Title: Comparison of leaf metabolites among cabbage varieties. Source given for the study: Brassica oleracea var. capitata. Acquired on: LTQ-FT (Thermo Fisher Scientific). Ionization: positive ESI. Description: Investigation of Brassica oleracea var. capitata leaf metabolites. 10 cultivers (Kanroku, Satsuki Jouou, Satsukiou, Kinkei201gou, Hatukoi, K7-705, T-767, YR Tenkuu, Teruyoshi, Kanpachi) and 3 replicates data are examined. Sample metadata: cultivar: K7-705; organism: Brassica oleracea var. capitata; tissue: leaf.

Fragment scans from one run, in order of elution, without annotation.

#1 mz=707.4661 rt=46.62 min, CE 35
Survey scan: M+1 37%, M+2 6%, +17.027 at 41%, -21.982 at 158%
peakList <- data.frame(mass = c(447.172, 507.434, 517.632, 521.263, 539.486, 541.601, 595.433, 607.711, 609.506, 690.572),
  I = c(56, 104, 31, 43, 30, 40, 1000, 45, 142, 42))

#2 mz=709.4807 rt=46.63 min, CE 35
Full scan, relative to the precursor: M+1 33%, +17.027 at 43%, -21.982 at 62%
peakList <- data.frame(mass = c(597.493, 611.588, 691.210),
  I = c(1000, 48, 32))

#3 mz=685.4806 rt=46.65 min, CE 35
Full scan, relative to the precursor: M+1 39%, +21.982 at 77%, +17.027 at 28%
peakList <- data.frame(mass = c(273.205, 305.213, 333.261, 405.368, 425.405, 426.354, 429.461, 446.284, 472.401, 473.260, 481.472, 565.293, 571.484, 573.402, 587.350, 591.500, 626.545, 639.604, 653.132, 667.005, 667.807, 670.174),
  I = c(52, 90, 127, 72, 76, 135, 150, 87, 93, 91, 91, 105, 56, 728, 1000, 131, 252, 63, 374, 219, 77, 76))

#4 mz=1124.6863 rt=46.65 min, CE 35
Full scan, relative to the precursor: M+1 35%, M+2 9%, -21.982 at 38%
peakList <- data.frame(mass = c(994.547, 995.622, 1038.700, 1065.591, 1066.622, 1096.662, 1105.718, 1106.686),
  I = c(41, 65, 32, 580, 1000, 33, 145, 268))

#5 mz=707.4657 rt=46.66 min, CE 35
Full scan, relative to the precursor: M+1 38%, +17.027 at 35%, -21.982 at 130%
peakList <- data.frame(mass = c(499.269, 573.386, 595.594, 609.337),
  I = c(34, 38, 1000, 58))

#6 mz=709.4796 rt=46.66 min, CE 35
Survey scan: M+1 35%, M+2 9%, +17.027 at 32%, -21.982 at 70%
peakList <- data.frame(mass = c(453.216, 575.637, 597.428, 611.561, 638.581, 691.185, 693.512),
  I = c(39, 50, 1000, 172, 31, 45, 34))

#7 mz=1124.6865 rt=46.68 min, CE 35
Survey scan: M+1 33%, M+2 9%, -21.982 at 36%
peakList <- data.frame(mass = c(995.687, 1038.672, 1065.666, 1066.636, 1105.726, 1106.660),
  I = c(67, 40, 349, 1000, 90, 239))

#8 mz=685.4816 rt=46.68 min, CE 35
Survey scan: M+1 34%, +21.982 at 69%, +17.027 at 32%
peakList <- data.frame(mass = c(227.123, 261.071, 312.288, 335.211, 349.154, 447.003, 473.258, 483.054, 573.583, 575.353, 587.680, 605.633, 609.594, 615.655, 625.505, 626.200, 636.970, 642.889, 649.247, 650.411, 653.100, 666.613),
  I = c(549, 346, 173, 258, 125, 155, 309, 149, 1000, 314, 513, 205, 188, 237, 406, 205, 181, 175, 207, 137, 339, 147))

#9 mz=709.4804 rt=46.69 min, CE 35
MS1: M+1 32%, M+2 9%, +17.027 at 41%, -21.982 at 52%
peakList <- data.frame(mass = c(597.462, 611.517, 691.388),
  I = c(1000, 35, 43))

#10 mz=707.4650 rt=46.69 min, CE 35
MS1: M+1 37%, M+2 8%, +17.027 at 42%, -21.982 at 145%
peakList <- data.frame(mass = c(595.432, 609.565, 613.397, 689.478),
  I = c(1000, 40, 49, 31))

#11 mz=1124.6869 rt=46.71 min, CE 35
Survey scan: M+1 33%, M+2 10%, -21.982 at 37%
peakList <- data.frame(mass = c(994.567, 995.564, 1038.640, 1065.660, 1066.596, 1096.628, 1105.635, 1106.620),
  I = c(54, 68, 34, 709, 1000, 39, 167, 261))

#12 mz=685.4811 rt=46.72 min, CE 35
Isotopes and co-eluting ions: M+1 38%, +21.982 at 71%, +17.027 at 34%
peakList <- data.frame(mass = c(281.106, 306.933, 335.275, 358.156, 359.129, 395.290, 425.219, 429.071, 430.755, 441.655, 447.336, 473.212, 481.306, 569.195, 573.404, 574.514, 585.493, 587.613, 594.258, 606.426, 627.404, 642.462),
  I = c(311, 336, 142, 146, 107, 107, 195, 284, 321, 128, 468, 238, 245, 180, 396, 382, 237, 1000, 260, 318, 232, 103))

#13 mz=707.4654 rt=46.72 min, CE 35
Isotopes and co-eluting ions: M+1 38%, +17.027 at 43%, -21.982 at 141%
peakList <- data.frame(mass = c(227.239, 429.169, 451.197, 469.083, 521.423, 595.564, 604.453, 609.568, 613.567, 627.350, 689.429),
  I = c(46, 35, 31, 36, 51, 1000, 31, 83, 80, 40, 33))

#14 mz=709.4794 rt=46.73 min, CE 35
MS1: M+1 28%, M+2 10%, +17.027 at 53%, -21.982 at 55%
peakList <- data.frame(mass = c(596.964, 597.612),
  I = c(105, 1000))

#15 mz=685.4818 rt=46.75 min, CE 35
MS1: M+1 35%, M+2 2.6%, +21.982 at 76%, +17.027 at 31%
peakList <- data.frame(mass = c(279.339, 282.093, 317.232, 318.353, 330.099, 331.254, 358.074, 547.267, 573.260, 573.875, 587.410, 605.428, 626.323, 654.144, 657.646),
  I = c(152, 113, 235, 52, 254, 235, 186, 85, 1000, 247, 562, 377, 492, 208, 170))

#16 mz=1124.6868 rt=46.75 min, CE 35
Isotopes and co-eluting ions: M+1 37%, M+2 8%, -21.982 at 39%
peakList <- data.frame(mass = c(995.600, 1038.652, 1065.579, 1066.603, 1096.743, 1105.722, 1106.677),
  I = c(65, 32, 354, 1000, 34, 91, 218))

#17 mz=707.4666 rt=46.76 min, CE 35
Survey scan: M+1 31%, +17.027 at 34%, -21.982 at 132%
peakList <- data.frame(mass = c(433.006, 469.301, 521.622, 573.466, 577.361, 594.984, 595.586, 609.583, 613.692, 689.235),
  I = c(52, 36, 34, 43, 63, 147, 1000, 96, 63, 78))

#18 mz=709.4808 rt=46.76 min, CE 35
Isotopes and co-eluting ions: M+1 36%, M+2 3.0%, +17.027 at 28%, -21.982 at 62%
peakList <- data.frame(mass = c(596.331, 597.504, 611.407, 691.404),
  I = c(66, 1000, 32, 32))

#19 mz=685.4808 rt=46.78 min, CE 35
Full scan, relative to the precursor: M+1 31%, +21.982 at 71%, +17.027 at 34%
peakList <- data.frame(mass = c(264.252, 373.163, 429.192, 447.003, 456.435, 503.489, 509.527, 521.358, 543.486, 573.769, 587.658, 591.454, 599.574, 600.455, 603.349, 605.518, 625.200, 626.440, 628.303, 642.962, 652.826, 653.561),
  I = c(202, 155, 232, 141, 244, 159, 317, 139, 125, 519, 1000, 211, 153, 255, 244, 161, 533, 388, 300, 197, 262, 224))

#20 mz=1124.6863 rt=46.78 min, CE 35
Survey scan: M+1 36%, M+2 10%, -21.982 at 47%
peakList <- data.frame(mass = c(994.585, 995.623, 1038.777, 1065.654, 1066.665, 1096.640, 1105.661, 1106.689),
  I = c(62, 66, 35, 758, 1000, 39, 178, 263))

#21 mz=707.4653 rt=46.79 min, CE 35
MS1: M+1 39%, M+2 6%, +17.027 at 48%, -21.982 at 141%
peakList <- data.frame(mass = c(521.444, 573.439, 577.656, 595.508, 609.465, 613.848, 627.639, 689.808),
  I = c(40, 36, 41, 1000, 111, 60, 55, 34))

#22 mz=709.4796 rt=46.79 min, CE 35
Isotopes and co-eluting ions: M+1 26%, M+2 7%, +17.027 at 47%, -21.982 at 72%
peakList <- data.frame(mass = c(597.398, 611.439),
  I = c(1000, 33))

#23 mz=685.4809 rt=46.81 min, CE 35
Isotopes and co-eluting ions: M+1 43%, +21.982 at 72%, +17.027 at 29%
peakList <- data.frame(mass = c(275.206, 279.228, 313.317, 382.444, 389.194, 429.213, 463.089, 473.422, 517.560, 519.583, 524.161, 573.281, 587.262, 594.411, 605.429, 621.150, 626.780, 627.547, 629.836, 643.379, 651.143, 667.728),
  I = c(147, 100, 187, 126, 79, 326, 59, 122, 110, 54, 120, 652, 1000, 65, 249, 69, 320, 297, 54, 224, 86, 167))

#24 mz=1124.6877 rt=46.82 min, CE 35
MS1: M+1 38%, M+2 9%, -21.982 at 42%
peakList <- data.frame(mass = c(994.529, 995.575, 1038.646, 1065.596, 1066.589, 1096.615, 1105.797, 1106.679),
  I = c(43, 67, 41, 666, 1000, 42, 212, 224))

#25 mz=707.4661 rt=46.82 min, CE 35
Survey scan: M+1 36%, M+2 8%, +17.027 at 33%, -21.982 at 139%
peakList <- data.frame(mass = c(595.474, 609.407, 613.318),
  I = c(1000, 46, 40))

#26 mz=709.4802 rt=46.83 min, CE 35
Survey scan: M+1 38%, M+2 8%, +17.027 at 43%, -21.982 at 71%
peakList <- data.frame(mass = c(331.396, 373.693, 397.374, 500.256, 509.787, 523.420, 575.299, 596.167, 597.553, 611.444, 638.470, 691.457),
  I = c(31, 34, 55, 73, 39, 56, 61, 43, 1000, 86, 48, 44))

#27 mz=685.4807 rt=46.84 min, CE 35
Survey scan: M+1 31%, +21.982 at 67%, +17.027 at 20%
peakList <- data.frame(mass = c(283.872, 293.240, 312.299, 317.297, 319.774, 387.201, 397.161, 430.137, 473.412, 490.057, 522.250, 531.584, 551.879, 572.322, 573.314, 587.228, 605.595, 606.441, 626.540, 637.576, 657.537, 669.007),
  I = c(279, 201, 224, 251, 991, 291, 238, 430, 183, 197, 627, 602, 429, 355, 1000, 831, 375, 881, 664, 506, 235, 238))

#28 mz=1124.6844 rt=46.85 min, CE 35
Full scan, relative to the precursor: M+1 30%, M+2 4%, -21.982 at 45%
peakList <- data.frame(mass = c(994.684, 995.625, 1038.694, 1065.656, 1066.609, 1096.756, 1105.666, 1106.633),
  I = c(59, 76, 40, 698, 1000, 35, 152, 262))

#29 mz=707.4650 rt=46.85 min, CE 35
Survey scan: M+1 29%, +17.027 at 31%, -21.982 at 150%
peakList <- data.frame(mass = c(521.698, 539.660, 577.454, 595.515, 609.330, 613.628, 679.626, 688.965, 689.694),
  I = c(34, 52, 35, 1000, 66, 44, 32, 42, 39))

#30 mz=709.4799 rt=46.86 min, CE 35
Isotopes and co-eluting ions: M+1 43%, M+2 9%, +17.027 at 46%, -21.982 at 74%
peakList <- data.frame(mass = c(237.046, 317.287, 453.984, 596.393, 597.473, 611.518, 614.628, 638.301, 691.303),
  I = c(31, 31, 39, 130, 1000, 101, 40, 54, 55))
